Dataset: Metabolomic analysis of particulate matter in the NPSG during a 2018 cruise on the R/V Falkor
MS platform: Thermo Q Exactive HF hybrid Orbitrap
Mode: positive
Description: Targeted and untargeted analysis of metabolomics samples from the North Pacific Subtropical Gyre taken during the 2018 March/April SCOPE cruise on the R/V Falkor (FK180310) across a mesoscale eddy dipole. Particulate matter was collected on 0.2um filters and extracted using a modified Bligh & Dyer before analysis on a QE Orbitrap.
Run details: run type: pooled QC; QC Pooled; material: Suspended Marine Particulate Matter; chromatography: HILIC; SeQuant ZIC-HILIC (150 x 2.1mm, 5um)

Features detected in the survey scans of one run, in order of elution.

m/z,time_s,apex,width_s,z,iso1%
172.116,135,8.5e4,281,-,-
140.071,135,5.7e4,13,-,-
122.970,135,5.3e4,16,-,-
73.077,135,4.9e4,15,-,-
73.532,135,6.4e4,24,-,-
181.031,136,2.1e5,24,-,-
100.025,136,9.4e4,91,-,-
197.009,136,8.2e4,19,-,-
214.108,136,6.5e4,33,-,-
103.051,136,6.0e4,18,-,-
284.927,136,5.9e4,25,-,-
476.286,136,5.5e4,6,-,-
167.118,136,5.5e4,5,-,-
219.989,136,5.3e4,5,-,-
143.154,136,5.2e4,20,-,-
357.099,137,1.8e5,135,-,-
225.208,137,1.4e5,60,-,-
206.139,137,9.7e4,23,-,-
223.094,137,8.8e4,41,-,-
164.107,137,7.6e4,78,-,-
253.191,137,7.1e4,25,-,-
181.026,137,6.8e4,16,-,-
149.931,137,5.9e4,5,-,-
166.071,137,5.9e4,19,-,-
244.935,137,5.9e4,17,-,-
147.931,137,5.8e4,12,-,-
165.051,137,5.6e4,9,-,-
142.086,137,4.6e4,8,-,-
119.090,138,6.7e4,53,-,-
183.029,138,5.9e4,15,-,-
103.087,138,5.9e4,33,-,-
112.087,138,5.1e4,15,-,-
182.077,139,6.3e4,24,-,-
373.094,139,5.2e4,12,-,-
112.051,140,6.2e4,19,-,-
260.113,143,1.7e5,23,-,-
135.097,143,5.6e4,6,-,-
137.107,143,5.2e4,9,-,-
294.155,143,5.1e4,10,-,-
85.077,143,4.8e4,12,-,-
149.014,143,4.7e4,6,-,-
235.133,143,4.3e4,6,-,-
200.128,144,1.5e5,74,-,-
295.190,144,6.4e4,18,-,-
151.148,144,5.9e4,25,-,-
466.265,144,5.0e4,10,-,-
385.221,147,5.2e4,5,-,-
240.123,147,5.0e4,12,-,-
462.270,147,5.0e4,12,-,-
340.882,148,5.9e4,26,-,-
406.280,148,5.6e4,24,-,-
281.174,148,5.3e4,14,-,-
198.113,148,5.2e4,7,-,-
330.264,148,4.5e4,9,-,-
126.078,148,4.5e4,12,-,-
256.155,149,5.7e4,7,-,-
318.155,149,5.6e4,22,-,-
476.286,149,5.0e4,7,-,-
243.207,149,4.9e4,21,-,-
307.195,150,4.9e4,7,-,-
118.123,152,7.1e4,88,-,-
240.179,152,7.1e4,23,-,-
96.045,152,6.1e4,35,-,-
116.119,153,1.2e5,108,-,-
203.956,153,4.5e4,8,-,-
149.014,153,4.5e4,6,-,-
96.089,155,4.5e4,5,-,-
294.155,156,5.2e4,7,-,-
161.133,156,5.1e4,7,-,-
367.173,156,5.1e4,17,-,-
113.071,156,4.7e4,5,-,-
357.153,156,4.6e4,14,-,-
140.143,157,5.0e4,9,-,-
167.093,157,4.8e4,6,-,-
71.050,157,4.7e4,8,-,-
288.217,158,6.6e4,84,-,-
168.096,158,5.7e4,15,-,-
397.184,158,5.2e4,24,-,-
339.180,158,5.1e4,12,-,-
175.039,159,6.6e4,19,-,-
307.195,159,6.0e4,5,-,-
359.207,159,5.4e4,18,-,-
87.056,159,5.1e4,10,-,-
97.040,160,1.1e5,39,-,-
243.159,160,5.9e4,44,-,-
446.275,160,4.7e4,9,-,-
105.045,160,7.0e4,43,-,-
184.105,160,6.0e4,24,-,-
362.254,160,5.5e4,29,-,-
448.291,160,5.5e4,26,-,-
270.170,160,5.1e4,10,-,-
143.070,160,5.0e4,17,-,-
169.069,160,4.9e4,11,-,-
335.978,161,7.0e4,60,-,-
281.175,162,5.8e4,6,-,-
391.284,162,4.8e4,6,-,-
227.092,162,4.4e4,7,-,-
84.045,163,4.1e4,8,-,-
464.286,164,6.3e4,61,-,-
306.228,164,4.9e4,8,-,-
